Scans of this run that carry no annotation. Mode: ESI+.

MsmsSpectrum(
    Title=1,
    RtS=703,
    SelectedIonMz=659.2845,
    mz=[659.2831, 643.6515, 489.1971, 453.8607, 425.2942, 398.0530, 391.1674, 379.0318, 353.2803, 337.2699, 333.2164, 332.7225, 300.2871, 286.1410, 279.0916, 274.0883, 265.9604, 252.7878, 241.0795, 238.0515, 211.0410, 204.0852, 186.0719, 178.1625, 159.0493, 144.0660, 126.0541, 115.9678],
    rel_int=[100, 3, 3, 3, 3, 3, 5, 3, 3, 4, 3, 3, 3, 3, 3, 5, 3, 3, 3, 3, 3, 4, 4, 3, 3, 3, 5, 3]
)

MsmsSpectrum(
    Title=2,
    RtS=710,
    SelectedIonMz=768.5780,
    mz=[768.5831, 766.5682, 711.5081, 710.5055, 709.5106, 707.4901, 629.5469, 628.5341, 627.5355, 625.5167, 603.5369, 585.5322, 584.5164, 583.5092, 564.5428, 563.5327, 375.2095, 369.3173, 367.3116, 361.2733, 349.2110, 341.3027, 315.1826, 267.2747, 184.0724, 164.0083, 146.9816, 98.9820],
    rel_int=[37, 26, 8, 26, 48, 27, 23, 11, 16, 8, 7, 9, 8, 7, 10, 15, 7, 7, 16, 7, 7, 11, 7, 7, 100, 9, 46, 7]
)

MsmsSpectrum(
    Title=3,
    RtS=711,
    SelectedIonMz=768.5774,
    mz=[768.5804, 766.5664, 710.5106, 709.5145, 708.4937, 707.4869, 706.5034, 629.5463, 627.5326, 626.5153, 587.5186, 584.5061, 583.5167, 563.5385, 562.5306, 561.5245, 514.4562, 504.3479, 482.3336, 415.1961, 367.3208, 341.2989, 203.1736, 186.0705, 185.0887, 185.0702, 184.0730, 146.9829],
    rel_int=[34, 19, 15, 51, 21, 35, 8, 11, 26, 12, 10, 10, 10, 18, 10, 9, 9, 11, 8, 9, 13, 21, 10, 9, 13, 10, 100, 55]
)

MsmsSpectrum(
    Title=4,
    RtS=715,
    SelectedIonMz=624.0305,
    mz=[622.0289, 558.0157, 540.0051, 477.9886],
    rel_int=[100, 6, 13, 7]
)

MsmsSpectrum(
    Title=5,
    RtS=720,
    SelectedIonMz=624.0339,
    mz=[624.0338, 622.0292, 558.0146, 540.0065, 477.9905],
    rel_int=[4, 100, 6, 13, 6]
)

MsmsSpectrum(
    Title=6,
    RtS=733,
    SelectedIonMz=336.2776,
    mz=[334.1360, 325.2501, 317.1712, 291.1315, 274.1363, 267.1690, 264.2687, 256.2677, 250.2487, 236.2414, 228.1552, 222.1142, 214.1109, 212.2106, 195.1689, 194.8577, 184.0725, 181.1258, 179.0348, 155.0091, 152.8978, 142.1617, 137.1312, 136.9332, 122.1014, 109.1027, 100.0779, 68.0432],
    rel_int=[8, 8, 9, 8, 7, 11, 20, 12, 62, 12, 8, 9, 10, 10, 8, 14, 100, 11, 13, 10, 9, 9, 10, 10, 8, 10, 9, 8]
)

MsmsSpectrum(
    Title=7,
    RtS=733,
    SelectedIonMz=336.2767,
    mz=[325.1963, 300.1275, 281.6908, 280.1131, 280.0601, 258.1349, 256.2740, 250.2524, 217.0242, 205.0415, 188.1133, 186.8761, 186.2156, 185.0090, 184.0726, 167.0512, 164.1113, 154.1208, 151.1457, 147.1137, 125.0728, 125.0014, 124.9793, 119.0811, 109.0981, 104.1056, 98.9799, 95.0847],
    rel_int=[10, 12, 12, 11, 10, 9, 9, 16, 9, 12, 11, 10, 10, 9, 100, 9, 10, 8, 10, 8, 11, 13, 10, 9, 9, 10, 10, 12]
)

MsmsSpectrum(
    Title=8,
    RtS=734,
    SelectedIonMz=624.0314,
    mz=[622.0287, 540.0056],
    rel_int=[100, 13]
)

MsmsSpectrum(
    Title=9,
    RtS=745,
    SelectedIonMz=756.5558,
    mz=[756.5540, 185.0750, 184.0728, 146.9798],
    rel_int=[54, 6, 100, 8]
)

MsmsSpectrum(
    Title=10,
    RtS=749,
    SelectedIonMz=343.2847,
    mz=[265.2705, 264.2667, 186.0772, 185.0760, 184.0723, 125.0000, 98.9844],
    rel_int=[15, 67, 4, 8, 100, 12, 5]
)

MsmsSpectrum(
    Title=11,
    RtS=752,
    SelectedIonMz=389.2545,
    mz=[380.2596, 371.7626, 371.2596, 371.2109, 363.2846, 362.7700, 362.3340, 362.2585, 353.2578, 350.7896, 271.1624, 264.2680, 253.1396, 248.1463, 240.0919, 240.0309, 222.0207, 216.9785, 198.9626, 184.2032, 184.0703, 180.9571, 168.0380, 163.9533, 162.9459, 154.9408, 149.0173, 136.9293],
    rel_int=[17, 29, 100, 15, 15, 28, 15, 78, 16, 17, 14, 84, 14, 24, 15, 81, 41, 31, 45, 18, 35, 60, 15, 16, 83, 20, 14, 23]
)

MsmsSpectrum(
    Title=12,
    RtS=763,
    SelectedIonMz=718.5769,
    mz=[698.5540, 556.5258, 539.5197, 538.5162, 537.5062, 536.4999, 521.5135, 520.5016, 519.4943, 518.4877, 507.4937, 506.4905, 300.2877, 283.2798, 282.2776, 272.2574, 266.2766, 265.2695, 264.2679, 253.2712, 252.2680, 247.2421, 185.0779, 184.0726],
    rel_int=[7, 8, 6, 17, 9, 22, 7, 11, 12, 27, 6, 9, 8, 7, 23, 6, 4, 21, 100, 8, 26, 5, 8, 92]
)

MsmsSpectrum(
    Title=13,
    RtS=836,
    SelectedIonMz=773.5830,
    mz=[631.5530, 630.5528, 629.5485, 628.5401, 392.2923, 385.2715, 363.2857, 342.3047, 341.2993, 307.2997, 294.3164, 268.2731, 185.0766, 184.0728],
    rel_int=[15, 45, 67, 8, 5, 37, 5, 5, 5, 8, 5, 4, 6, 100]
)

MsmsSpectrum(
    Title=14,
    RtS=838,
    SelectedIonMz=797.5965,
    mz=[794.6086, 656.5677, 655.5652, 654.5469, 653.5485, 503.3447, 502.3369, 341.2975, 186.0794, 185.0715, 184.0728],
    rel_int=[6, 9, 19, 12, 19, 4, 4, 6, 4, 8, 100]
)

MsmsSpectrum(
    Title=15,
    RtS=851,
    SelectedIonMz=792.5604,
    mz=[789.6138, 788.6011, 655.5645, 654.5579, 653.5508, 652.5358, 651.5311, 649.5227, 605.5439, 604.5394, 603.5286, 387.3067, 267.2643, 186.0802, 185.0769, 184.0728, 175.1472, 169.1053, 164.0025, 124.9988, 117.0700],
    rel_int=[6, 8, 11, 4, 7, 11, 24, 5, 6, 7, 10, 5, 8, 17, 36, 100, 6, 4, 5, 4, 5]
)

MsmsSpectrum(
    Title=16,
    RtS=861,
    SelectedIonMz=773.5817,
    mz=[773.5751, 633.5673, 632.5679, 631.5593, 630.5511, 629.5423, 628.5228, 510.3746, 455.4267, 445.2820, 392.2927, 385.2641, 342.3019, 340.9702, 340.3091, 332.2958, 293.1046, 185.0721, 184.0733, 173.1405, 167.1489, 149.1345, 146.1161, 145.0988, 134.1275, 119.0899, 111.1139, 107.0874],
    rel_int=[13, 13, 16, 31, 18, 35, 14, 10, 12, 13, 13, 29, 11, 10, 11, 19, 12, 14, 100, 11, 11, 10, 10, 21, 11, 11, 10, 15]
)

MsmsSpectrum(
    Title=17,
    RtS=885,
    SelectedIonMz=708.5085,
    mz=[665.4565, 664.4539, 663.4500, 609.3911, 608.3918, 607.3904, 553.3326, 552.3297, 551.3275, 497.2663, 496.2657, 495.2639, 440.2017, 439.2009, 383.1395],
    rel_int=[10, 32, 66, 11, 37, 96, 7, 32, 100, 5, 24, 93, 11, 14, 5]
)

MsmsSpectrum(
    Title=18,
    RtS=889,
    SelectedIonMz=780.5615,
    mz=[778.8669, 675.2643, 639.5707, 598.5491, 598.4973, 597.4691, 555.0362, 552.7083, 527.6715, 468.3221, 392.2848, 390.2911, 389.3077, 387.3494, 362.2799, 361.2791, 360.2799, 339.3038, 225.1590, 203.1821, 184.0702, 146.9803, 145.0979, 143.0839, 133.9823, 125.0039, 115.0876, 109.0999],
    rel_int=[17, 15, 15, 14, 26, 14, 14, 17, 17, 14, 14, 15, 24, 14, 21, 23, 15, 16, 18, 14, 100, 16, 14, 14, 16, 17, 17, 27]
)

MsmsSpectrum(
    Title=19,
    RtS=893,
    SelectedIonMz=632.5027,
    mz=[632.4991, 629.4771, 618.4949, 617.4669, 616.4742, 588.4505, 586.4717, 574.4223, 572.4397, 368.2187, 366.1911, 353.1983, 353.0375, 351.1907, 349.1819, 338.1721, 322.1640, 294.1483, 280.2679, 262.2620, 252.2704, 250.2567, 216.1290, 202.1219, 173.1013, 167.0078, 152.0796, 151.0775],
    rel_int=[100, 7, 9, 11, 15, 7, 7, 6, 7, 8, 7, 9, 7, 6, 10, 17, 8, 7, 7, 10, 7, 14, 7, 7, 8, 7, 8, 12]
)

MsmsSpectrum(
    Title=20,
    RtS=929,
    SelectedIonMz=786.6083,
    mz=[786.5981, 770.6148, 763.5153, 741.9639, 735.5916, 725.5056, 711.4862, 661.4567, 621.4148, 617.5659, 605.1262, 603.5117, 552.3961, 525.3756, 506.3819, 493.9993, 488.2259, 407.2189, 395.2595, 393.2046, 186.0776, 185.0742, 184.0727, 183.9660, 168.0745, 167.0671, 141.1601, 128.1500],
    rel_int=[14, 5, 5, 6, 6, 5, 7, 7, 8, 7, 9, 5, 6, 5, 5, 8, 5, 5, 6, 5, 5, 14, 100, 9, 9, 8, 8, 7]
)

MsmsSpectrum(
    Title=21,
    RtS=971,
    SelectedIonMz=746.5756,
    mz=[607.5483, 606.5526, 605.5451, 604.5356, 603.6531, 603.5307, 531.9648, 454.2686, 418.2362, 390.2737, 385.2651, 341.3134, 339.2831, 337.2840, 308.2927, 306.2917, 267.2616, 265.2499, 227.1107, 193.2086, 185.0685, 184.0740, 175.1420, 163.1468, 152.1460, 137.1337, 123.1136, 109.0988],
    rel_int=[10, 26, 61, 51, 9, 61, 9, 9, 8, 8, 15, 10, 8, 23, 14, 14, 14, 14, 8, 8, 8, 100, 8, 16, 9, 8, 13, 8]
)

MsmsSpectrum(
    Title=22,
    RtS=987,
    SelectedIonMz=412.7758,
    mz=[381.2379, 378.3154, 367.1871, 365.2369, 359.2387, 356.2190, 355.2092, 349.2310, 341.2322, 340.2015, 339.2169, 338.2078, 337.2036, 323.2228, 321.2107, 320.1972, 319.1936, 224.1056, 221.0893, 192.9584, 184.0721, 181.0264, 163.0152, 162.9419, 154.9414, 136.9287, 124.9984, 112.9931],
    rel_int=[6, 7, 7, 6, 6, 7, 12, 6, 20, 7, 11, 16, 100, 16, 7, 23, 84, 6, 6, 8, 16, 7, 33, 6, 6, 7, 16, 6]
)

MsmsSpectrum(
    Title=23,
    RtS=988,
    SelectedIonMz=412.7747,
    mz=[359.2470, 357.1513, 355.2163, 343.1947, 341.2337, 339.2185, 338.2074, 337.2044, 331.2137, 323.2265, 321.2098, 320.1990, 319.1917, 256.0004, 240.0917, 224.1038, 192.9589, 184.0714, 180.9526, 166.0604, 163.0151, 162.9490, 154.9432, 137.0047, 136.9291, 124.9981, 123.1196, 118.9199],
    rel_int=[9, 5, 10, 13, 15, 13, 16, 100, 8, 12, 5, 22, 70, 5, 5, 7, 5, 5, 5, 13, 29, 7, 7, 5, 5, 23, 6, 6]
)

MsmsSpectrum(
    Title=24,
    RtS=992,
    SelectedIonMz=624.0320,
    mz=[622.0282, 558.0142, 540.0061, 477.9883],
    rel_int=[100, 5, 17, 6]
)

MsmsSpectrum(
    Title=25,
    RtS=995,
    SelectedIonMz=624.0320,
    mz=[622.0288, 558.0143, 540.0042, 477.9882],
    rel_int=[100, 5, 13, 5]
)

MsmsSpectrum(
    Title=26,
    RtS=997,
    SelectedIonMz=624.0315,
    mz=[622.0289, 558.0159, 540.0054, 477.9866],
    rel_int=[100, 5, 14, 5]
)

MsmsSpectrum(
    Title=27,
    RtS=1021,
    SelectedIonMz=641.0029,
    mz=[602.0212, 523.1541, 518.0048, 514.8479, 508.8998, 496.9076, 488.9233, 454.7591, 453.9870, 452.4659, 452.3051, 452.1950, 449.0476, 440.0051, 433.9726, 421.3909, 417.8888, 403.3387, 402.4719, 395.9663, 380.9126, 380.8039, 359.8411, 355.9442, 328.9896, 323.8871, 189.0122, 109.1046],
    rel_int=[81, 43, 100, 54, 46, 54, 57, 50, 41, 43, 51, 45, 43, 44, 42, 41, 53, 41, 57, 43, 49, 53, 43, 48, 50, 41, 41, 41]
)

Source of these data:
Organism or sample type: Mus musculus
Acquired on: maXis
Preparation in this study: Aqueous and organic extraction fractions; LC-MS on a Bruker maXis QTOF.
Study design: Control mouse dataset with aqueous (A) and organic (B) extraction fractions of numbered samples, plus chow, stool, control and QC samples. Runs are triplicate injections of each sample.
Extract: aqueous
Data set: Mouse dataset
Tags: Mouse
